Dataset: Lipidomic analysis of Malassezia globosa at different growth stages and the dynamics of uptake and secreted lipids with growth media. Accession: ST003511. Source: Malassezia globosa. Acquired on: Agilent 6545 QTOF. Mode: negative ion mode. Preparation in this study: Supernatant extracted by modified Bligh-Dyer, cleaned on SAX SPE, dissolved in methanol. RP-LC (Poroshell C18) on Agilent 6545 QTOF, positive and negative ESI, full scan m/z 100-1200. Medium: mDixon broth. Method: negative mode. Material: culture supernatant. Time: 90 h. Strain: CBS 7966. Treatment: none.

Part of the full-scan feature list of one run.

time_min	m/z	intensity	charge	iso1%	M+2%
7.07	104.997	1.4e3	-	-	-
7.07	233.009	2.4e3	-	-	-
7.10	206.014	1.1e3	-	-	-
7.12	160.008	9.4e2	-	-	-
7.13	248.025	1.9e3	-	-	-
7.13	246.026	1.6e3	-	-	-
7.14	125.900	1.3e3	-	-	-
7.14	686.538	9.3e2	-	-	-
7.15	724.517	1.8e3	1	49	-
7.15	247.025	1.6e3	-	-	-
7.17	191.016	1.6e3	-	-	-
7.18	187.003	1.8e3	-	-	-
7.18	515.323	1.8e3	-	-	-
7.20	147.009	1.7e3	-	-	-
7.20	177.017	1.2e3	-	-	-
7.20	983.991	1.1e3	-	-	-
7.21	231.012	1.0e3	-	-	-
7.22	262.038	9.4e2	-	-	-
7.23	186.007	1.6e3	-	-	-
7.23	207.010	1.1e3	-	-	-
7.24	530.321	9.4e2	-	-	-
7.24	486.313	2.1e3	-	-	-
7.25	517.377	1.1e3	-	-	-
7.25	221.025	9.8e2	-	-	-
7.26	149.004	1.0e3	-	-	-
7.29	217.035	9.7e2	-	-	-
7.29	443.247	1.6e3	-	-	-
7.30	109.041	1.6e3	-	-	-
7.31	429.268	1.3e3	-	-	-
7.31	674.504	9.9e2	-	-	-
7.32	481.334	1.5e3	-	-	-
7.32	104.021	1.1e3	-	-	-
7.32	368.319	1.1e3	-	-	-
7.32	381.249	9.9e2	-	-	-
7.32	299.028	9.9e2	-	-	-
7.33	337.206	2.4e3	1	21	-
7.33	451.326	1.9e3	1	43	-
7.33	309.175	1.8e3	-	-	-
7.33	381.233	1.6e3	-	-	-
7.33	457.300	1.4e3	-	-	-
7.33	397.230	1.3e3	-	-	-
7.33	383.337	1.2e3	-	-	-
7.33	457.263	1.1e3	-	-	-
7.33	439.345	1.0e3	-	-	-
7.33	265.149	2.6e3	-	-	-
7.33	421.228	2.3e3	-	-	-
7.33	301.238	1.7e3	-	-	-
7.33	625.487	1.6e3	-	-	-
7.33	321.211	1.4e3	-	-	-
7.33	442.250	1.3e3	-	-	-
7.33	431.245	1.1e3	-	-	-
7.33	389.254	1.1e3	-	-	-
7.33	253.218	1.1e3	-	-	-
7.33	624.490	1.1e3	-	-	-
7.33	596.478	1.1e3	-	-	-
7.33	473.311	1.0e3	-	-	-
7.33	355.160	9.4e2	-	-	-
7.34	597.473	2.4e3	-	-	-
7.34	459.259	2.1e3	1	31	-
7.34	323.222	2.1e3	-	-	-
7.34	395.264	2.1e3	-	-	-
7.34	301.241	2.0e3	-	-	-
7.34	386.242	1.7e3	-	-	-
7.34	489.279	1.7e3	-	-	-
7.34	139.007	1.7e3	-	-	-
7.34	583.478	1.6e3	1	36	-
7.34	373.242	1.6e3	-	-	-
7.34	413.258	1.4e3	-	-	-
7.34	256.267	1.2e3	-	-	-
7.34	313.219	1.1e3	-	-	-
7.34	565.380	1.0e3	1	46	-
7.34	449.308	9.6e2	-	-	-
7.34	451.294	2.5e3	-	-	-
7.34	312.172	1.6e3	-	-	-
7.34	355.286	1.1e3	-	-	-
7.34	482.336	9.4e2	-	-	-
7.35	281.250	1.9e3	-	-	-
7.35	313.079	1.8e3	-	-	-
7.35	165.041	1.7e3	-	-	-
7.35	223.029	1.8e3	-	-	-
7.35	132.923	1.3e3	-	-	-
7.35	284.269	1.2e3	-	-	-
7.36	297.048	1.2e3	-	-	-
7.38	458.261	1.9e3	-	-	-
7.38	105.017	1.5e3	-	-	-
7.39	190.019	1.5e3	-	-	-
7.39	174.007	2.3e3	-	-	-
7.39	129.021	1.4e3	-	-	-
7.39	471.382	9.4e2	-	-	-
7.40	123.902	1.7e3	-	-	-
7.40	246.027	1.6e3	-	-	-
7.40	249.021	1.4e3	-	-	-
7.40	221.023	1.1e3	-	-	-
7.40	207.011	1.1e3	-	-	-
7.41	156.014	1.1e3	-	-	-
7.42	247.025	1.4e3	-	-	-
7.42	113.003	1.4e3	-	-	-
7.42	499.309	9.6e2	-	-	-
7.43	247.062	9.5e2	-	-	-
7.44	182.988	2.0e3	-	-	-
